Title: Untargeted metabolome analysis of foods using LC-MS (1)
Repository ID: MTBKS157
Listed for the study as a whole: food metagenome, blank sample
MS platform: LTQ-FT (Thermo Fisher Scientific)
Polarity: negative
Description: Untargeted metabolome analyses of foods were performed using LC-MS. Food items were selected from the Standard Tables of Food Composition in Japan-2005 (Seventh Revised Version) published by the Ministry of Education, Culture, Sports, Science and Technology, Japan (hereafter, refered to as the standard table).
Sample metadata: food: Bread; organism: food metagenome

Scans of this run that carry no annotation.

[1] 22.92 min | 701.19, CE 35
665.32, 100
340.86, 30
587.20, 26
503.01, 23
545.23, 22
654.42, 17
647.26, 16
682.91, 12
586.47, 12
424.57, 12
442.50, 10
584.49, 10
608.97, 8
443.20, 8
525.89, 7
655.05, 5
663.37, 4
425.23, 4

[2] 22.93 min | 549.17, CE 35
504.15, 100
503.12, 26
444.08, 11
459.91, 6
454.05, 5
502.44, 5
198.31, 4
341.93, 4
443.00, 4
280.99, 4
532.04, 4
334.89, 4
450.14, 4
340.31, 3
370.36, 3
491.21, 3
472.28, 3
462.44, 2

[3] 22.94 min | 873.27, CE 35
656.97, 100
456.89, 47
836.87, 34
819.17, 22
649.60, 14

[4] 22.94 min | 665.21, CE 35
341.02, 100
502.88, 65
575.49, 42
585.34, 32
621.47, 22
646.85, 21
628.67, 19
377.40, 19
634.93, 19
644.85, 17
587.41, 16
322.89, 16
596.93, 15
579.32, 13
647.64, 12
563.66, 12
574.84, 9
443.08, 8

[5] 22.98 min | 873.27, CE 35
836.82, 100
788.31, 91
854.94, 40

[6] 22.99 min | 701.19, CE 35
665.30, 100
545.17, 24
503.10, 19
683.46, 17
628.34, 13
636.72, 8
424.77, 7
587.26, 6
443.02, 5
670.51, 5
518.99, 4
340.81, 4
440.26, 3
681.19, 3
383.12, 3
477.13, 2

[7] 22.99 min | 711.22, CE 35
681.57, 100
676.22, 33
668.28, 28
521.45, 24
632.30, 24
697.69, 23
637.79, 23
621.96, 18
655.30, 16
576.04, 16
568.54, 15
691.02, 13
665.98, 10
436.87, 10
216.97, 9
665.34, 3

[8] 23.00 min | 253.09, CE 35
207.01, 100
178.92, 29
214.90, 18
142.99, 10
210.10, 10
161.05, 9
173.06, 9
223.02, 9
235.08, 7
118.78, 6
193.07, 6
197.17, 6
88.81, 5
205.08, 5
150.72, 5
233.06, 5
211.22, 4
176.92, 4

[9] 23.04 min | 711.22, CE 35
665.05, 100
687.65, 15
675.79, 14
675.04, 14
369.04, 11
615.36, 10
587.28, 6
293.05, 4
653.14, 4
596.18, 4
653.75, 4
595.44, 2
621.43, 2
502.88, 2

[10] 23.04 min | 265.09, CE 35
165.08, 100

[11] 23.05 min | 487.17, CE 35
341.07, 100
161.07, 82
281.08, 32
440.62, 30
397.29, 28
179.08, 21
323.99, 19
470.25, 18
367.36, 18
176.86, 17
449.54, 15
145.07, 12
442.25, 10
361.03, 10
402.76, 9
387.07, 9
321.94, 9
335.13, 9

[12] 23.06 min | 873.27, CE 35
836.98, 100
607.23, 40
675.00, 40
855.06, 40
839.43, 33
394.40, 32
768.46, 18
369.23, 15

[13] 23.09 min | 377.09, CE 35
161.04, 100
341.10, 56
178.98, 37
280.83, 28
262.99, 14
221.11, 13
287.07, 6
143.09, 5
333.16, 5
331.19, 5
339.11, 4
214.81, 4
249.35, 4
251.29, 3
130.98, 3
344.85, 3
279.02, 3
323.07, 2

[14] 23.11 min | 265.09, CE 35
164.99, 100

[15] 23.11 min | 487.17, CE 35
161.05, 100
341.11, 92
179.05, 48
440.92, 48
397.11, 29
262.93, 19
145.07, 16
451.18, 13
469.96, 9
382.82, 8
306.98, 8
255.19, 8
439.01, 7
370.05, 7
427.13, 6
468.98, 6
401.32, 5
180.14, 5

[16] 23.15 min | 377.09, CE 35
161.01, 100
178.97, 34
341.12, 32
280.87, 26
262.81, 8
359.13, 8
142.99, 6
331.18, 5
277.64, 2
322.91, 2
346.54, 2
215.09, 2

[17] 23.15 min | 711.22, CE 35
665.13, 100
692.72, 15
673.98, 13
341.18, 10
578.29, 6
693.33, 5
565.07, 5
290.05, 4
639.29, 4
675.13, 4
551.49, 4
615.15, 3

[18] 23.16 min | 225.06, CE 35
178.98, 100
180.82, 4
206.99, 4
205.14, 3

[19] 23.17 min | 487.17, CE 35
340.90, 100
160.95, 60
179.05, 33
281.01, 18
468.87, 17
441.16, 17
451.29, 16
441.77, 7
144.98, 6
262.66, 6
173.08, 5
243.95, 5
387.08, 4
423.13, 4
431.08, 4
236.99, 4
262.05, 4
383.13, 4

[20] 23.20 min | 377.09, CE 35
161.00, 100
179.07, 53
340.91, 47
281.01, 30
331.23, 15
359.07, 13
221.02, 11
262.44, 10
330.38, 9
304.96, 8
342.11, 7
213.19, 6
277.07, 5
307.03, 5
309.16, 4
347.27, 3
143.09, 3
119.02, 3

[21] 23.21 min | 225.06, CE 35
178.90, 100
181.01, 3
207.01, 2

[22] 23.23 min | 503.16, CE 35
179.13, 100
466.98, 74
413.15, 47
221.15, 42
323.24, 35
425.29, 33
160.84, 31
411.20, 28
456.94, 27
396.90, 25
465.10, 24
485.23, 22
457.88, 18
446.28, 17
341.33, 16
442.89, 15
372.46, 14
259.55, 12

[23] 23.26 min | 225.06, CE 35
178.99, 100
207.00, 3

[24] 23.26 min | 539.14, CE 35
503.29, 100
341.15, 28
281.03, 19
383.27, 15
443.12, 14
425.15, 13
411.16, 10
161.04, 9
331.14, 8
221.22, 7
323.19, 7
520.27, 6
179.09, 6
495.18, 6
377.00, 6
441.93, 5
450.71, 5
396.13, 5

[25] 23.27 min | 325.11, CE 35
145.00, 100
288.82, 8
281.50, 7
293.22, 7
224.71, 6
307.30, 5
267.17, 5
126.95, 5
178.83, 4
257.08, 4
217.19, 4
232.90, 3
263.06, 3
143.03, 3
264.34, 3

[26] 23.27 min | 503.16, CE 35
341.04, 100
467.20, 57
160.99, 56
447.39, 49
178.84, 48
353.24, 40
221.00, 39
456.74, 38
435.33, 33
472.84, 28
323.01, 28
443.15, 23
407.23, 19
377.33, 14
465.32, 13
259.08, 11
329.79, 10
383.11, 9

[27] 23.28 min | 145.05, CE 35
126.91, 100
100.90, 16
99.02, 4
82.93, 3
56.87, 2

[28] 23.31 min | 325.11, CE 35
144.87, 100
292.89, 39
288.08, 30
179.05, 13
289.36, 12
196.93, 10
297.30, 9
164.93, 9
266.48, 9
233.05, 4

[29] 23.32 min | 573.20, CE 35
531.35, 100
513.34, 74
495.37, 9
542.54, 5
247.13, 5
555.22, 4
304.92, 4
527.25, 4
483.56, 3
482.61, 3
441.26, 3
465.24, 2
366.51, 2
556.54, 2

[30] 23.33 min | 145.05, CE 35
126.94, 100
100.89, 15
99.05, 5
82.97, 2
56.95, 2

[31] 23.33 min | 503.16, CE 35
179.00, 100
341.04, 96
160.74, 81
457.27, 65
377.03, 57
467.12, 57
443.41, 54
323.24, 42
316.25, 33
483.24, 24
413.30, 21
322.30, 18
250.54, 16
435.13, 15
251.20, 15
407.19, 14
330.29, 14
426.99, 13

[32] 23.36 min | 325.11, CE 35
144.98, 100
178.87, 4
253.03, 4
279.14, 3
126.87, 3
263.13, 3
247.19, 3
307.12, 2
192.96, 2

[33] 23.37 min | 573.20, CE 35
531.31, 100
513.25, 79
526.89, 5
527.90, 5
555.27, 4
408.62, 4
425.01, 3
351.51, 3
430.19, 3
305.07, 3
508.77, 2
211.17, 2
247.15, 2
291.28, 2

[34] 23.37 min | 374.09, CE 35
133.92, 100
239.12, 19
355.29, 4
258.11, 2

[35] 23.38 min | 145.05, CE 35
126.92, 100
100.99, 14
98.95, 5
82.97, 3

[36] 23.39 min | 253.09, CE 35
207.13, 100
160.97, 49
208.79, 43
142.72, 34
112.95, 34
234.99, 29
216.95, 26
178.97, 22
193.03, 19
119.09, 19
174.98, 18
214.76, 17
151.01, 15
233.01, 14
194.97, 13
163.39, 11
236.12, 10
218.81, 9

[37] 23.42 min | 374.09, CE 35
134.02, 100
239.07, 15

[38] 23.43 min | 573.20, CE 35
531.31, 100
513.26, 79
555.55, 8
305.10, 8
537.05, 8
369.16, 6
542.45, 4
465.51, 4
441.24, 4
411.13, 4
341.16, 3
246.88, 3
526.76, 3
483.28, 2
514.49, 2
249.04, 2
401.28, 2

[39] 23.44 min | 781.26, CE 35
722.32, 100
572.02, 88
545.25, 34
738.41, 29
498.51, 14

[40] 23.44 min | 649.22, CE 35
503.46, 100
340.98, 69
281.05, 60
618.84, 49
424.86, 48
602.77, 45
442.47, 42
440.90, 33
333.28, 32
443.11, 25
631.38, 20
590.45, 18
613.29, 17
398.91, 14
469.46, 12
538.68, 11
558.48, 8
511.05, 6

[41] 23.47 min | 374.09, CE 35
134.06, 100
239.04, 10
328.05, 3
355.14, 2

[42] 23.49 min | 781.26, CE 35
764.36, 100
559.07, 27
701.04, 17
763.53, 15
498.26, 10

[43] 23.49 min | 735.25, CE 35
675.28, 100
693.26, 99
369.21, 20
477.30, 6
656.97, 4
715.98, 3
626.69, 2

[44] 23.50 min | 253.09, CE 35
207.13, 100
209.12, 25
178.95, 25
235.01, 19
215.06, 19
160.90, 18
232.92, 14
142.94, 13
149.03, 13
192.99, 11
190.89, 10
130.90, 10
163.06, 8
206.22, 7
120.93, 6
217.82, 6
90.97, 6
217.18, 6

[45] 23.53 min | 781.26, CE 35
689.10, 100
539.06, 100
745.22, 86
699.22, 54

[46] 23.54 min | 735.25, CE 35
693.32, 100
675.21, 79
369.11, 15
657.36, 4
555.44, 3
688.64, 3

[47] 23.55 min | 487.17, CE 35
341.03, 100
160.96, 37
287.14, 20
178.76, 17
387.03, 12
468.47, 11
443.08, 8
452.05, 8
429.19, 8
445.23, 6
441.48, 5
280.85, 5
434.31, 5
442.23, 5
312.14, 4
354.16, 4
250.20, 4
469.35, 4

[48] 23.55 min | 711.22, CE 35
665.18, 100
674.92, 57
565.50, 33
621.52, 29
340.72, 19
239.01, 19
656.87, 18
564.61, 17
622.66, 15
615.29, 10
577.17, 10
693.17, 8
502.84, 5
549.75, 5

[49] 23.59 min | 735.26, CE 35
693.36, 100
675.33, 99
369.34, 17
657.33, 4
688.92, 2
513.16, 2

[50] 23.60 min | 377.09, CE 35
161.08, 100
341.20, 44
179.07, 32
331.01, 20
221.14, 20
263.01, 15
332.30, 15
230.79, 11
281.05, 10
241.17, 8
113.07, 6
251.01, 5
306.13, 4
286.13, 4
275.14, 4
143.00, 4
316.65, 4
214.83, 4

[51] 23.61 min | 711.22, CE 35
665.38, 100
689.78, 27
536.86, 14
530.77, 12
674.92, 10
605.20, 10
692.37, 10
502.91, 7
666.29, 6
593.40, 5
569.40, 5
675.57, 4
681.10, 4

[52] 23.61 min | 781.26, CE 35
692.74, 100
763.18, 95
577.55, 85
620.29, 80
426.45, 71
751.62, 71
662.47, 51
486.21, 38
673.45, 29

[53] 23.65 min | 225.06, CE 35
179.01, 100
206.89, 4
204.98, 3

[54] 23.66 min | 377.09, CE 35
160.97, 100
341.01, 52
179.11, 37
331.19, 23
332.39, 21
359.20, 17
263.07, 14
281.03, 11
143.11, 10
323.29, 10
333.30, 6
347.03, 5
267.16, 4
221.03, 4
259.15, 4
180.14, 4
312.65, 3
286.88, 3

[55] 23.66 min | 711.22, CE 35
665.22, 100
620.69, 36
541.62, 33
623.46, 32
688.38, 30
332.84, 24
605.08, 20
637.57, 16
531.56, 12
589.02, 12
402.94, 10
513.17, 10
667.28, 9
409.23, 9
530.13, 8
675.38, 8
549.38, 6
674.48, 6

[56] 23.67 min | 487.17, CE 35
160.98, 100
469.10, 85
341.09, 54
452.33, 50
440.92, 42
434.19, 38
287.02, 33
178.93, 32
442.12, 27
397.05, 26
279.04, 24
398.80, 23
395.05, 20
281.15, 19
382.55, 16
352.77, 16
372.28, 15
172.11, 15

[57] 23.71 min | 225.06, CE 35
178.96, 100
206.99, 11
181.02, 7
204.81, 4
160.97, 2

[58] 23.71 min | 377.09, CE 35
161.01, 100
341.17, 95
280.85, 53
179.06, 52
332.20, 48
359.16, 38
303.09, 19
214.92, 17
262.90, 16
316.88, 15
221.02, 13
142.98, 13
277.22, 12
333.25, 10
284.94, 10
130.82, 9
196.84, 9
287.21, 8

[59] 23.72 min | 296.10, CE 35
163.95, 100

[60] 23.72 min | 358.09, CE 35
134.04, 100
223.04, 11
322.20, 6
257.18, 4
312.17, 4
340.01, 3

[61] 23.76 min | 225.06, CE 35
178.91, 100
207.05, 4
167.12, 3

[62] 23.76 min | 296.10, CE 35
164.01, 100

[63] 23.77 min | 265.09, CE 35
165.06, 100
98.92, 2

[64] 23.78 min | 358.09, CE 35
133.98, 100
223.01, 8
340.15, 5
285.80, 5
314.07, 3
268.07, 2
311.78, 2
340.78, 2

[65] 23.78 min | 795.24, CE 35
664.61, 100
675.14, 73
734.83, 46
731.78, 43
787.02, 40
750.68, 35
651.04, 35
748.82, 33
777.63, 33
708.28, 27
249.18, 22

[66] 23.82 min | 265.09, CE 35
165.08, 100
229.07, 3
99.00, 2
247.06, 2

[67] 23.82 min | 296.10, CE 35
163.99, 100

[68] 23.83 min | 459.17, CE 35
413.20, 100
423.19, 13
369.24, 8
441.13, 6
415.22, 6
275.86, 5
260.25, 4
222.93, 4
380.16, 4
162.92, 3
421.24, 3
414.15, 2

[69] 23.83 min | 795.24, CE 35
704.60, 100
745.45, 63
649.12, 36
363.26, 29
759.17, 27
696.38, 25
519.14, 20
482.56, 16
606.06, 15
631.11, 15
507.52, 13
746.42, 12
439.35, 7

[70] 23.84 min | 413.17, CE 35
251.10, 100
394.95, 53
178.82, 52
344.92, 33
370.68, 30
279.00, 18
243.37, 18
293.74, 18
202.83, 15
233.15, 14
368.24, 14
366.89, 14
270.12, 13
142.98, 13
323.08, 13
285.17, 12
188.95, 11
374.94, 11

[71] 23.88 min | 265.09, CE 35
165.03, 100
98.95, 4

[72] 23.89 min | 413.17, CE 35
251.17, 100
179.10, 46
395.08, 42
313.35, 24
368.82, 24
160.99, 20
322.97, 19
367.00, 18
333.32, 17
142.81, 12
285.91, 11
293.18, 10
325.22, 9
382.85, 8
232.78, 8
291.96, 7
130.76, 7
153.09, 6

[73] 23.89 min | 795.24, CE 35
697.39, 100
759.79, 94
756.44, 90
757.35, 75
694.30, 70
768.95, 69
748.89, 47
776.61, 44
705.30, 42
665.45, 40
749.50, 38
775.13, 33
702.01, 31
777.50, 31
772.36, 25

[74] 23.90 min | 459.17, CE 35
413.20, 100
380.99, 7
440.83, 3
444.97, 3
415.09, 3
439.00, 3
387.25, 3
186.91, 3
420.98, 2
444.00, 2
343.40, 2
413.95, 2
326.37, 2
